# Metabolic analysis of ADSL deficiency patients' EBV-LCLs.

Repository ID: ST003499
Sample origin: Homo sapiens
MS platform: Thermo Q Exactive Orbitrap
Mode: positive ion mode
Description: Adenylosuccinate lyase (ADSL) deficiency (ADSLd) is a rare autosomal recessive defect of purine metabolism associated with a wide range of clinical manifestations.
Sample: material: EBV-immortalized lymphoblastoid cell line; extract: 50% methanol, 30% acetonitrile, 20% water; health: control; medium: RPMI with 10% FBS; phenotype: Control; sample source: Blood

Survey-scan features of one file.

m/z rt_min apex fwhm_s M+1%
235.913 0.49 1.9e5 78 -
98.984 0.51 2.9e5 10 -
212.085 0.57 1.0e5 25 -
145.986 0.64 2.1e5 68 -
98.984 0.70 2.7e5 9 -
118.090 0.79 8.4e4 11 -
98.984 0.83 2.4e5 11 -
139.050 0.85 1.2e5 20 -
102.068 0.85 8.8e4 10 -
212.085 0.87 1.1e5 24 -
98.984 0.98 2.4e5 5 -
273.167 1.02 2.4e5 14 -
103.955 1.02 1.4e5 63 -
147.984 1.02 9.4e4 63 -
233.915 1.10 2.3e5 71 -
89.079 1.10 8.0e4 44 -
318.264 1.10 7.9e4 9 -
139.050 1.12 1.2e5 19 -
212.087 1.19 1.7e5 10 -
212.085 1.19 1.7e5 13 -
342.202 1.19 9.4e4 5 -
315.158 1.19 9.1e4 66 -
302.147 1.19 8.2e4 13 -
816.577 1.23 2.8e5 4 -
812.545 1.23 2.7e5 6 70
577.519 1.23 2.2e5 6 -
339.289 1.23 1.6e5 8 -
788.545 1.25 7.1e5 8 54
814.562 1.25 4.8e5 9 48
762.529 1.25 4.3e5 5 44
627.535 1.25 3.9e5 9 -
444.299 1.25 3.1e5 6 -
887.564 1.25 1.8e5 6 68
592.373 1.25 1.6e5 11 -
460.294 1.27 6.9e5 8 -
663.453 1.27 6.2e5 11 -
504.320 1.27 5.6e5 11 -
488.325 1.27 4.9e5 9 -
416.268 1.27 4.8e5 6 -
532.352 1.27 4.2e5 9 23
576.378 1.27 2.8e5 8 -
548.347 1.27 2.7e5 9 -
878.574 1.27 2.0e5 9 -
87.623 1.27 2.0e5 8 -
620.404 1.27 1.8e5 5 -
679.417 1.27 1.6e5 6 -
774.543 1.29 9.4e5 12 58
752.557 1.29 8.6e5 17 48
778.537 1.29 4.0e5 19 -
805.556 1.29 4.0e5 8 -
740.522 1.29 3.5e5 25 46
496.421 1.29 3.0e5 24 -
856.583 1.29 2.7e5 15 -
880.588 1.29 2.6e5 11 -
818.569 1.29 2.4e5 11 -
554.176 1.29 2.3e5 9 -
684.203 1.29 2.2e5 8 -
866.660 1.29 2.1e5 9 -
626.216 1.29 2.0e5 8 -
736.524 1.29 1.8e5 9 -
764.522 1.31 8.3e5 12 48
606.350 1.31 6.5e5 10 43
518.299 1.31 5.9e5 10 -
830.568 1.31 4.0e5 16 -
422.326 1.31 3.8e5 10 -
841.649 1.31 3.6e5 15 -
556.442 1.31 3.4e5 11 -
752.518 1.31 2.8e5 18 -
764.557 1.31 2.7e5 14 45
480.157 1.31 2.6e5 5 -
782.455 1.31 2.5e5 9 -
824.652 1.31 1.7e5 9 -
89.841 1.31 1.3e5 10 -
818.605 1.33 9.0e5 14 64
862.630 1.33 8.6e5 15 60
562.325 1.33 7.9e5 9 32
650.376 1.33 7.7e5 6 32
190.050 1.33 7.1e5 16 -
858.600 1.33 7.1e5 14 57
790.535 1.33 6.7e5 11 72
820.583 1.33 6.0e5 14 41
413.266 1.33 5.3e5 14 -
468.390 1.33 5.3e5 16 -
502.317 1.33 5.2e5 11 -
664.527 1.33 5.1e5 15 -
424.363 1.33 4.9e5 21 -
738.431 1.33 4.6e5 8 -
864.645 1.33 4.6e5 14 46
702.539 1.33 3.7e5 10 -
532.385 1.33 3.7e5 11 -
688.523 1.33 3.6e5 10 -
634.452 1.33 3.5e5 8 -
708.489 1.33 3.5e5 8 -
87.624 1.33 3.5e5 15 -
570.458 1.33 3.2e5 11 -
780.588 1.33 2.8e5 12 -
848.616 1.33 2.2e5 10 -
737.579 1.33 2.0e5 10 -
87.734 1.33 1.1e5 10 -
81.618 1.33 1.0e5 5 -
87.398 1.35 9.5e5 15 -
81.394 1.35 9.2e5 15 -
305.159 1.35 9.2e5 9 -
84.619 1.35 9.1e5 16 -
81.393 1.35 6.7e5 16 -
822.598 1.35 6.5e5 16 59
824.615 1.35 6.3e5 17 50
804.552 1.35 6.2e5 12 -
664.459 1.35 6.1e5 9 41
482.405 1.35 5.6e5 14 -
87.511 1.35 5.5e5 15 -
690.541 1.35 5.4e5 15 60
692.523 1.35 5.4e5 16 58
546.400 1.35 5.3e5 7 -
716.522 1.35 5.3e5 16 74
692.557 1.35 5.3e5 16 60
702.505 1.35 5.2e5 7 67
184.073 1.35 5.1e5 20 -
185.081 1.35 5.0e5 12 -
84.285 1.35 5.0e5 15 -
576.410 1.35 4.8e5 14 -
742.537 1.35 4.6e5 15 62
731.605 1.35 4.4e5 12 -
87.509 1.35 4.1e5 16 -
512.416 1.35 4.1e5 14 -
84.283 1.35 3.8e5 15 -
81.506 1.35 3.7e5 16 -
694.404 1.35 3.5e5 10 -
738.542 1.35 3.3e5 14 -
474.274 1.35 3.1e5 9 -
81.504 1.35 2.9e5 12 -
190.145 1.35 2.6e5 12 -
87.176 1.35 2.6e5 11 -
84.732 1.35 2.6e5 12 -
425.364 1.35 2.5e5 10 -
90.066 1.35 2.4e5 12 -
658.510 1.35 2.3e5 10 -
89.842 1.35 2.2e5 8 -
886.628 1.35 2.2e5 8 -
84.730 1.35 1.8e5 14 -
90.065 1.35 1.2e5 10 -
87.174 1.35 1.2e5 12 -
644.493 1.35 1.2e5 9 -
776.581 1.38 9.4e5 10 39
770.604 1.38 7.7e5 14 -
772.620 1.38 7.6e5 16 57
502.374 1.38 6.8e5 10 -
458.348 1.38 6.5e5 12 20
417.285 1.38 5.2e5 12 -
327.141 1.38 4.7e5 9 -
526.431 1.38 4.5e5 14 -
826.629 1.38 4.3e5 15 56
590.426 1.38 4.2e5 9 -
620.436 1.38 3.7e5 9 -
714.542 1.38 3.6e5 9 -
129.018 1.38 3.5e5 6 -
78.504 1.38 3.0e5 12 -
403.233 1.38 2.6e5 11 -
831.572 1.38 2.5e5 11 -
728.556 1.38 1.3e5 10 -
87.735 1.38 1.3e5 9 -
842.660 1.38 1.1e5 9 -
728.522 1.40 9.6e5 15 51
414.321 1.40 6.2e5 11 -
767.574 1.40 5.3e5 19 -
464.286 1.40 5.1e5 11 -
267.172 1.40 3.8e5 11 -
678.477 1.40 3.2e5 9 -
396.332 1.40 3.1e5 7 -
600.467 1.40 2.9e5 7 -
449.349 1.40 2.6e5 10 -
811.666 1.40 2.3e5 16 -
78.502 1.40 1.9e5 11 -
322.186 1.42 5.8e5 15 -
488.358 1.42 4.5e5 12 -
650.897 1.42 4.5e5 13 -
380.337 1.42 4.3e5 19 -
328.321 1.42 3.8e5 14 -
813.682 1.42 3.6e5 24 -
253.180 1.42 3.2e5 18 -
432.238 1.42 3.1e5 7 -
336.311 1.42 2.8e5 19 -
540.447 1.42 2.3e5 16 -
406.280 1.42 2.2e5 12 -
500.322 1.42 1.8e5 9 -
779.540 1.42 1.7e5 12 -
628.383 1.44 8.0e5 12 63
407.302 1.44 5.6e5 12 -
689.558 1.44 5.0e5 16 -
716.435 1.44 5.0e5 7 62
378.213 1.44 4.6e5 9 -
272.186 1.44 4.4e5 7 -
771.608 1.44 4.3e5 18 -
219.174 1.44 4.0e5 99 -
428.300 1.44 3.9e5 13 -
308.280 1.44 3.0e5 9 -
370.295 1.44 2.7e5 9 -
400.306 1.44 2.5e5 6 -
352.306 1.44 2.3e5 7 -
606.371 1.46 8.5e5 15 72
